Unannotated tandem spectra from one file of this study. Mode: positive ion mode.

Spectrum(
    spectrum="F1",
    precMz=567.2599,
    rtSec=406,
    moz=[567.2598, 539.2651, 508.2464, 480.2519, 63.0293],
    i=[100, 6, 3, 1, 5]
)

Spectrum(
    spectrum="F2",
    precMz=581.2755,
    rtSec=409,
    moz=[581.2756, 484.3298, 483.3273, 482.3239],
    i=[10, 5, 26, 100]
)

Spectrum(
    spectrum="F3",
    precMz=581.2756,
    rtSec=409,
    moz=[581.2755, 539.2651, 522.2620, 493.2222, 480.2510, 479.2440],
    i=[100, 18, 9, 9, 13, 22]
)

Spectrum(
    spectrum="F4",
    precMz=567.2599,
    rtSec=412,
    moz=[567.2593, 539.2659],
    i=[100, 6]
)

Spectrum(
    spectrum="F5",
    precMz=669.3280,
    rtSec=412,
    moz=[669.3276, 625.3016, 583.2910, 565.2804, 523.2700, 521.2910],
    i=[100, 30, 51, 43, 30, 14]
)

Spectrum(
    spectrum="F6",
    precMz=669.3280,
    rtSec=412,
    moz=[669.3276, 565.2806],
    i=[41, 100]
)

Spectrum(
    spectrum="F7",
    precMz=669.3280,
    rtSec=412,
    moz=[669.3274, 583.2910],
    i=[100, 40]
)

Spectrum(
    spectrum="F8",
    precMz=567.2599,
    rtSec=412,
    moz=[567.2594, 539.2645, 63.0291],
    i=[100, 5, 5]
)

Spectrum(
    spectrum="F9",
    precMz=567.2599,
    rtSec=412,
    moz=[567.2594, 539.2648],
    i=[100, 6]
)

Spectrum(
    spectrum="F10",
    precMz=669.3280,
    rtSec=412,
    moz=[669.3278, 565.2807],
    i=[40, 100]
)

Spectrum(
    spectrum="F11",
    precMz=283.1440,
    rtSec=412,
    moz=[283.1448, 253.1340, 239.1360, 232.1283, 219.1386],
    i=[83, 84, 76, 100, 54]
)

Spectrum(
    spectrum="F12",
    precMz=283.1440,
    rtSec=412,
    moz=[283.1444, 253.1337, 239.1361, 232.1283, 219.1386],
    i=[85, 75, 63, 100, 53]
)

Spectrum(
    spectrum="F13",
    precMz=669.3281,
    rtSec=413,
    moz=[669.3281, 283.1440],
    i=[100, 24]
)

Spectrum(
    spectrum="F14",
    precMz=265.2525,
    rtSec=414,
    moz=[265.2522, 247.2418],
    i=[100, 26]
)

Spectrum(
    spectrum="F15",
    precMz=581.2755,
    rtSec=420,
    moz=[581.2758, 553.2808, 522.2623, 494.2681, 493.2428, 479.2443, 465.2282, 435.2552],
    i=[100, 9, 10, 11, 8, 9, 13, 9]
)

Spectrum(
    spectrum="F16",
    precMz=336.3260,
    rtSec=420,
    moz=[336.3260],
    i=[100]
)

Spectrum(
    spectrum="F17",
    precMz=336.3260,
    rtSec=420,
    moz=[336.3264, 319.2998],
    i=[100, 40]
)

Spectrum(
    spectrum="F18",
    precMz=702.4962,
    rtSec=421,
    moz=[702.4955, 700.4882],
    i=[12, 100]
)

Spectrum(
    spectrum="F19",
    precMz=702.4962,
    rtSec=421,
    moz=[702.4960, 643.4217, 519.4299, 184.0735, 146.9819, 86.0965],
    i=[100, 17, 6, 17, 16, 8]
)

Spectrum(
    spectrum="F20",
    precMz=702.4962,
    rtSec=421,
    moz=[702.4966, 643.4213, 184.0733, 146.9818],
    i=[100, 14, 33, 13]
)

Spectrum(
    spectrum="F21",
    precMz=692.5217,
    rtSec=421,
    moz=[692.5219],
    i=[100]
)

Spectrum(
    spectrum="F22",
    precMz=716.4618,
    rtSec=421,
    moz=[716.4615],
    i=[100]
)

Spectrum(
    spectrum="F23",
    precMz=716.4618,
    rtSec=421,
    moz=[716.4611, 657.3890, 575.5031, 162.9559],
    i=[100, 31, 25, 11]
)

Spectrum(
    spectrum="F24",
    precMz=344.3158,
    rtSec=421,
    moz=[344.3158],
    i=[100]
)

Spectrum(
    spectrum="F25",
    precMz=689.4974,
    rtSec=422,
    moz=[689.4974],
    i=[100]
)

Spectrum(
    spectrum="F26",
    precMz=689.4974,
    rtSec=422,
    moz=[678.5065, 184.0734],
    i=[68, 100]
)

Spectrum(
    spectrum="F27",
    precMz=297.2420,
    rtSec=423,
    moz=[297.2416],
    i=[100]
)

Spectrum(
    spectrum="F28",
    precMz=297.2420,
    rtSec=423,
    moz=[297.2425, 279.2322],
    i=[100, 76]
)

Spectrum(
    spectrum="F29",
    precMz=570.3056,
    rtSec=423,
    moz=[570.3054, 511.2918, 63.3677],
    i=[100, 2, 5]
)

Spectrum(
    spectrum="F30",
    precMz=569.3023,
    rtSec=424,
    moz=[569.3024, 567.2962, 285.1550, 284.1519, 203.0808, 202.0777],
    i=[8, 100, 5, 67, 13, 94]
)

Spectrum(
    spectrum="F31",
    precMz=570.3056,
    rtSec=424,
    moz=[570.3057, 555.2827, 511.2927, 510.2869, 496.2694, 495.2655, 482.2534, 481.2498, 480.2461, 452.2801, 451.2761, 450.2721, 438.2638, 437.2592, 436.2558],
    i=[100, 4, 13, 6, 9, 4, 17, 8, 4, 7, 5, 4, 4, 4, 4]
)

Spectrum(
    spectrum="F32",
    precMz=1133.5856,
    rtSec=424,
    moz=[568.2996, 567.2971, 552.2733, 538.2571, 508.2834, 507.2757, 494.2665, 493.2599, 479.2442, 463.2857, 449.2703, 435.2543, 420.2311],
    i=[8, 100, 4, 3, 19, 4, 2, 8, 19, 3, 9, 6, 3]
)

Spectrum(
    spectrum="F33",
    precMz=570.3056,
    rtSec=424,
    moz=[570.3053, 511.2922, 63.3677],
    i=[100, 3, 5]
)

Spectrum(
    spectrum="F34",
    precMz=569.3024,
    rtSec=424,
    moz=[569.3027, 510.2887, 63.2563],
    i=[100, 3, 5]
)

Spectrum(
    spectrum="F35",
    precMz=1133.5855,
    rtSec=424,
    moz=[568.2996, 567.2969, 552.2729, 538.2573, 508.2832, 507.2753, 494.2664, 493.2599, 479.2440, 463.2859, 449.2697, 435.2540, 420.2307],
    i=[7, 100, 4, 2, 18, 4, 2, 7, 17, 2, 8, 5, 3]
)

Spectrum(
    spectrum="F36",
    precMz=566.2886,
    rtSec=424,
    moz=[566.2883, 552.2731, 551.2653, 549.2869, 538.2562, 508.2828, 507.2745, 494.2663, 493.2562, 479.2436, 449.2692, 435.2544, 141.8289, 63.0332, 62.9212],
    i=[74, 11, 5, 9, 12, 58, 29, 8, 3, 10, 4, 3, 5, 100, 4]
)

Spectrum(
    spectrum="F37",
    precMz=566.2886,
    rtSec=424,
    moz=[566.2888, 552.2734, 549.2858, 538.2560, 508.2826, 507.2745, 494.2665, 479.2433, 63.0329],
    i=[97, 13, 10, 12, 65, 33, 8, 11, 100]
)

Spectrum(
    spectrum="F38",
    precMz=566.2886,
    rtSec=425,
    moz=[566.2887, 552.2736, 551.2623, 549.2864, 538.2563, 508.2830, 507.2746, 494.2662, 493.2552, 479.2435, 449.2687, 435.2566, 141.8294, 63.0335, 62.9215],
    i=[80, 14, 4, 8, 12, 58, 31, 7, 3, 9, 3, 2, 5, 100, 4]
)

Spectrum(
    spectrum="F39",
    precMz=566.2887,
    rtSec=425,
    moz=[566.2887, 552.2729, 551.2663, 549.2864, 538.2567, 508.2828, 507.2744, 494.2660, 493.2553, 479.2444, 449.2686, 435.2547, 141.8289, 63.0332, 62.9213],
    i=[83, 12, 4, 8, 12, 59, 28, 8, 4, 10, 4, 3, 5, 100, 4]
)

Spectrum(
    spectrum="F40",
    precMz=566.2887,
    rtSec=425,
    moz=[566.2886, 508.2830, 507.2748, 63.0334],
    i=[83, 64, 31, 100]
)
